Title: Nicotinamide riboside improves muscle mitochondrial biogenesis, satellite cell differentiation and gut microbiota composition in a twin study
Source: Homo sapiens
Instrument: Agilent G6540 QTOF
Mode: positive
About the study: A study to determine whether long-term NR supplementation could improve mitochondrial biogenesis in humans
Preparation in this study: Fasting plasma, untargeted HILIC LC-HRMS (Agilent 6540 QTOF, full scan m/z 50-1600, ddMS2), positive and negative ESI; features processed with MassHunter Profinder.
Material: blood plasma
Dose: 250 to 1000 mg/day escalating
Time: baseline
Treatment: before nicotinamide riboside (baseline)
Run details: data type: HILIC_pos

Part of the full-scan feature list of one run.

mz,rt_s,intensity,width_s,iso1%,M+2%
223.151,709,4.1e2,5,-,-
563.466,709,4.1e2,12,-,-
325.202,710,6.1e2,23,-,-
198.158,710,4.8e2,5,-,-
125.070,710,3.8e2,6,-,-
410.352,711,5.1e2,6,-,-
708.508,711,5.0e2,66,-,-
128.106,711,5.0e2,15,-,-
208.167,711,4.6e2,3,-,-
309.228,711,4.2e2,6,-,-
182.137,711,4.2e2,7,-,-
320.284,711,4.2e2,6,-,-
337.327,711,8.3e2,20,-,-
356.078,711,5.9e2,7,-,-
319.283,711,5.4e2,5,-,-
157.133,711,4.8e2,3,-,-
344.231,711,4.7e2,7,-,-
309.298,712,9.7e2,29,-,-
224.128,712,9.2e2,12,-,-
289.293,712,7.3e2,9,-,-
369.346,712,6.4e2,4,-,-
149.023,712,5.4e2,7,-,-
133.078,713,5.7e2,9,-,-
313.329,713,5.4e2,10,-,-
396.329,713,4.0e2,5,-,-
679.511,713,4.9e2,21,-,-
166.087,713,4.0e2,4,-,-
136.051,714,1.0e3,18,-,-
300.225,714,4.8e2,7,-,-
349.293,714,4.3e2,6,-,-
235.133,714,4.1e2,7,-,-
185.127,714,3.8e2,5,-,-
394.165,714,8.4e2,9,-,-
283.174,714,5.8e2,4,-,-
396.363,714,4.1e2,4,-,-
616.481,714,3.7e2,9,-,-
239.148,715,1.1e3,12,-,-
213.145,715,7.5e2,14,-,-
251.185,715,6.1e2,18,-,-
496.341,715,6.1e2,30,-,-
144.139,715,4.9e2,9,-,-
153.138,715,4.9e2,30,-,-
629.501,715,4.5e2,26,-,-
150.076,715,4.2e2,11,-,-
272.258,716,4.9e2,7,-,-
352.322,716,4.5e2,6,-,-
110.060,716,3.7e2,10,-,-
199.130,717,1.2e3,40,-,-
242.221,717,1.0e3,33,-,-
672.528,717,7.3e2,10,-,-
126.111,717,5.1e2,16,-,-
214.181,717,9.4e2,4,-,-
96.044,717,4.5e2,7,-,-
396.356,717,4.4e2,6,-,-
216.158,717,4.2e2,6,-,-
334.137,717,4.0e2,6,-,-
114.091,718,1.1e3,6,-,-
406.202,718,8.2e2,4,-,-
234.221,718,7.1e2,13,-,-
454.372,718,6.4e2,10,-,-
381.338,718,4.9e2,6,-,-
182.138,718,4.8e2,4,-,-
164.141,718,4.6e2,5,-,-
133.075,718,4.2e2,5,-,-
211.143,718,4.0e2,7,-,-
127.050,718,3.7e2,4,-,-
351.326,719,6.6e2,4,-,-
193.145,719,5.9e2,10,-,-
121.090,719,5.4e2,7,-,-
572.458,719,4.8e2,15,-,-
133.103,719,4.7e2,10,-,-
372.270,719,4.5e2,8,-,-
437.373,719,4.4e2,15,-,-
211.088,719,3.9e2,6,-,-
421.354,719,3.9e2,13,-,-
140.126,719,3.7e2,6,-,-
290.287,720,6.6e2,5,-,-
138.102,720,6.4e2,12,-,-
155.118,720,6.2e2,10,-,-
484.408,720,6.1e2,11,-,-
72.044,720,8.1e2,6,-,-
319.283,720,5.8e2,9,-,-
367.374,720,4.4e2,10,-,-
382.331,720,4.4e2,10,-,-
152.118,721,7.4e2,13,-,-
300.205,721,5.6e2,8,-,-
528.430,721,5.1e2,9,-,-
280.259,721,4.9e2,6,-,-
272.225,721,4.4e2,8,-,-
111.055,722,7.1e2,13,-,-
244.264,722,6.0e2,10,-,-
256.227,722,4.0e2,15,-,-
182.987,722,5.3e2,8,-,-
223.988,722,5.1e2,13,-,-
312.160,723,5.8e2,18,-,-
542.431,723,5.4e2,7,-,-
294.251,723,4.0e2,12,-,-
520.339,723,3.9e2,8,-,-
150.076,724,5.0e2,6,-,-
100.112,724,4.2e2,16,-,-
